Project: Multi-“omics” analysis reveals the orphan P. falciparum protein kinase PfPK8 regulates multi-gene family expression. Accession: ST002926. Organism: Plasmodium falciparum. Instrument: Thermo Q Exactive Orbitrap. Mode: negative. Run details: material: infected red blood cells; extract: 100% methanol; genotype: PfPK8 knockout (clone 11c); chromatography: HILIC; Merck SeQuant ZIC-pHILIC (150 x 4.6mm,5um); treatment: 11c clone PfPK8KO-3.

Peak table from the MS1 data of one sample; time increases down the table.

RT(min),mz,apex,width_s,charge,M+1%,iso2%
4.17,702.510,2.2e5,40,-,-,-
4.17,163.124,2.0e5,7,-,-,-
4.17,443.248,1.4e5,32,-,-,-
4.17,257.212,1.1e5,8,-,-,-
4.17,285.065,1.0e5,5,-,-,-
4.17,414.200,9.6e4,22,-,-,-
4.17,328.257,9.6e4,8,-,-,-
4.17,401.292,5.4e4,4,-,-,-
4.18,688.491,2.8e5,51,-,-,-
4.18,808.572,2.4e5,32,-,-,-
4.18,728.525,1.5e5,18,-,-,-
4.18,221.049,1.5e5,10,-,-,-
4.18,313.166,1.4e5,7,-,-,-
4.18,85.029,1.1e5,13,-,-,-
4.18,183.139,1.1e5,7,-,-,-
4.18,242.057,1.0e5,20,-,-,-
4.18,259.155,9.9e4,15,-,-,-
4.18,94.291,7.2e4,14,-,-,-
4.20,279.124,2.3e5,27,-,-,-
4.20,91.289,1.7e5,68,-,-,-
4.20,197.118,1.7e5,6,-,-,-
4.20,802.560,1.6e5,17,-,-,-
4.20,687.520,1.4e5,6,-,-,-
4.20,731.543,1.0e5,9,-,-,-
4.20,186.158,8.6e4,8,-,-,-
4.20,330.273,5.1e4,12,-,-,-
4.20,270.180,4.6e4,10,-,-,-
4.22,804.581,4.2e5,38,-,-,-
4.22,524.299,3.9e5,13,1,33,-
4.22,91.177,3.8e5,74,-,-,-
4.22,522.284,3.4e5,13,-,-,-
4.22,357.301,2.6e5,49,-,-,-
4.22,283.290,2.5e5,17,-,-,-
4.22,780.540,2.5e5,28,1,43,-
4.22,985.748,1.7e5,7,-,-,-
4.22,668.555,1.6e5,5,-,-,-
4.22,835.595,1.6e5,39,-,-,-
4.22,193.100,1.3e5,6,-,-,-
4.22,690.507,1.2e5,29,-,-,-
4.22,91.174,1.2e5,50,-,-,-
4.22,636.492,1.2e5,6,-,-,-
4.22,187.134,1.2e5,11,-,-,-
4.22,758.572,1.0e5,20,-,-,-
4.22,883.536,9.9e4,5,-,-,-
4.22,88.286,6.2e4,7,-,-,-
4.22,297.170,5.5e4,11,-,-,-
4.22,247.170,4.5e4,14,-,-,-
4.23,703.513,9.8e4,24,-,-,-
4.23,255.072,8.2e4,13,-,-,-
4.23,110.008,8.1e4,5,-,-,-
4.23,213.078,7.9e4,5,-,-,-
4.23,544.268,7.1e4,7,-,-,-
4.25,283.230,2.7e5,11,-,-,-
4.25,253.144,2.0e5,12,-,-,-
4.25,255.271,1.3e5,8,-,-,-
4.25,647.618,1.1e5,18,-,-,-
4.25,395.244,9.6e4,10,-,-,-
4.25,809.577,4.7e4,7,-,-,-
4.26,255.160,3.5e5,11,-,-,-
4.26,413.197,3.0e5,22,-,-,-
4.26,255.255,2.8e5,10,-,-,-
4.26,112.977,2.2e5,8,-,-,-
4.26,339.199,1.2e5,4,-,-,-
4.26,283.308,9.9e4,6,-,-,-
4.26,459.202,6.6e4,6,-,-,-
4.28,193.051,1.4e5,17,-,-,-
4.28,145.051,1.2e5,32,-,-,-
4.28,287.186,1.0e5,7,-,-,-
4.28,520.268,9.3e4,10,-,-,-
4.28,523.288,9.3e4,10,-,-,-
4.28,169.123,4.8e4,10,-,-,-
4.29,243.196,1.5e5,9,-,-,-
4.29,719.537,9.5e4,13,-,-,-
4.29,701.505,8.6e4,8,-,-,-
4.29,87.009,4.7e4,34,-,-,-
4.31,850.613,3.2e5,194,-,-,-
4.31,299.150,1.2e5,5,-,-,-
4.31,245.139,1.1e5,8,-,-,-
4.31,444.249,7.2e4,16,-,-,-
4.32,313.238,4.0e5,11,1,10,-
4.32,156.116,2.4e5,10,2,16,-
4.32,619.289,1.5e5,13,1,22,-
4.32,379.754,7.8e4,8,-,-,-
4.32,277.145,7.5e4,7,-,-,-
4.32,139.113,7.2e4,6,-,-,-
4.34,183.103,1.2e5,10,-,-,-
4.34,722.514,8.2e4,10,-,-,-
4.34,259.119,7.2e4,13,-,-,-
4.35,241.144,2.6e5,11,-,-,-
4.35,595.289,1.1e5,13,-,-,-
4.35,228.124,6.7e4,27,-,-,-
4.35,405.312,5.9e4,24,-,-,-
4.37,834.590,4.2e5,137,-,-,-
4.37,598.308,1.5e5,13,-,-,-
4.37,355.249,1.0e5,5,-,-,-
4.37,177.121,7.8e4,10,-,-,-
4.38,283.223,1.4e5,7,-,-,-
4.38,229.181,1.2e5,12,-,-,-
4.38,341.233,9.4e4,9,-,-,-
4.38,155.108,9.1e4,10,-,-,-
4.38,297.082,8.6e4,6,-,-,-
4.38,231.160,8.2e4,12,-,-,-
4.38,875.685,7.8e4,19,-,-,-
4.38,94.291,7.3e4,8,-,-,-
4.38,296.259,7.2e4,6,-,-,-
4.38,155.071,7.1e4,13,-,-,-
4.38,88.286,5.2e4,10,-,-,-
4.40,301.166,1.9e5,18,-,-,-
4.40,336.327,1.5e5,48,-,-,-
4.40,254.249,1.2e5,29,-,-,-
4.40,273.171,7.7e4,6,-,-,-
4.40,358.304,6.9e4,25,-,-,-
4.40,566.551,6.6e4,8,-,-,-
4.40,225.113,6.4e4,12,-,-,-
4.41,571.289,2.5e5,11,1,32,-
4.41,285.134,9.6e4,7,-,-,-
4.41,851.617,8.7e4,15,-,-,-
4.41,120.067,6.3e4,9,-,-,-
4.43,281.265,1.1e5,18,-,-,-
4.43,911.567,6.0e4,17,-,-,-
4.45,280.265,4.0e5,48,-,-,-
4.45,233.155,3.3e5,46,-,-,-
4.45,177.092,3.0e5,494,-,-,-
4.45,91.022,1.9e5,10,-,-,-
4.45,179.056,1.4e5,15,-,-,-
4.45,648.629,1.1e5,21,-,-,-
4.45,237.080,1.0e5,7,-,-,-
4.45,231.124,9.4e4,5,-,-,-
4.45,164.072,9.1e4,10,-,-,-
4.45,217.144,8.0e4,13,-,-,-
4.45,769.561,7.4e4,6,-,-,-
4.45,401.291,7.4e4,8,-,-,-
4.45,157.087,7.2e4,22,-,-,-
4.45,330.273,6.9e4,10,-,-,-
4.45,400.254,6.9e4,13,-,-,-
4.45,94.067,6.4e4,15,-,-,-
4.45,170.113,6.3e4,6,-,-,-
4.46,243.124,4.3e5,13,-,-,-
4.46,299.222,4.3e5,9,1,22,-
4.46,208.061,3.6e5,9,-,-,-
4.46,112.978,2.6e5,12,-,-,-
4.46,211.098,1.2e5,9,-,-,-
4.46,149.609,9.7e4,6,-,-,-
4.46,701.510,9.6e4,20,-,-,-
4.46,90.953,9.3e4,15,-,-,-
4.46,125.097,9.1e4,9,-,-,-
4.46,824.591,8.3e4,9,-,-,-
4.46,465.094,6.3e4,20,-,-,-
4.48,149.108,3.4e5,9,-,-,-
4.48,169.087,7.4e4,10,-,-,-
4.49,173.118,1.9e5,9,-,-,-
4.49,219.175,1.3e5,26,-,-,-
4.49,269.139,6.6e4,7,-,-,-
4.51,112.994,2.7e5,21,-,-,-
4.51,187.007,1.7e5,24,-,-,-
4.51,283.222,1.3e5,9,-,-,-
4.51,226.181,1.0e5,14,-,-,-
4.51,244.127,8.2e4,13,-,-,-
4.51,781.545,6.7e4,21,-,-,-
4.51,511.304,6.1e4,18,-,-,-
4.51,255.124,6.0e4,5,-,-,-
4.51,860.538,5.9e4,13,-,-,-
4.52,224.093,2.1e5,9,-,-,-
4.52,526.295,1.1e5,12,-,-,-
4.52,809.576,6.9e4,17,-,-,-
4.54,227.129,2.8e5,11,-,-,-
4.54,163.076,2.0e5,11,-,-,-
4.54,215.165,1.5e5,9,-,-,-
4.54,394.270,9.2e4,8,-,-,-
4.54,239.140,6.7e4,33,-,-,-
4.54,296.296,6.5e4,17,-,-,-
4.55,327.217,7.3e4,9,-,-,-
4.55,273.134,5.9e4,14,-,-,-
4.57,284.114,1.0e5,6,-,-,-
4.57,726.509,9.1e4,17,-,-,-
4.57,259.155,8.9e4,16,-,-,-
4.57,163.105,7.7e4,7,-,-,-
4.58,112.978,2.9e5,7,-,-,-
4.58,255.205,2.8e5,4,-,-,-
4.58,986.754,6.8e4,14,-,-,-
4.58,838.557,6.4e4,13,-,-,-
4.58,874.677,6.3e4,17,-,-,-
4.60,271.118,1.1e5,8,-,-,-
4.60,803.563,6.0e4,11,-,-,-
4.60,234.158,5.3e4,20,-,-,-
4.61,386.238,2.0e5,11,-,-,-
4.61,647.618,8.5e4,6,-,-,-
4.61,311.235,8.4e4,7,-,-,-
4.61,155.071,8.0e4,11,-,-,-
4.61,167.020,7.9e4,5,-,-,-
4.61,201.077,7.4e4,6,-,-,-
4.63,582.341,3.7e5,15,1,31,-
4.63,500.278,1.4e5,17,-,-,-
4.63,282.280,9.0e4,11,-,-,-
4.63,743.484,6.7e4,12,-,-,-
4.63,103.040,5.0e4,6,-,-,-
4.64,229.108,4.0e5,13,1,14,-
4.64,763.565,3.8e5,41,-,-,-
4.64,142.100,3.6e5,10,-,-,-
4.64,584.357,2.5e5,16,1,32,-
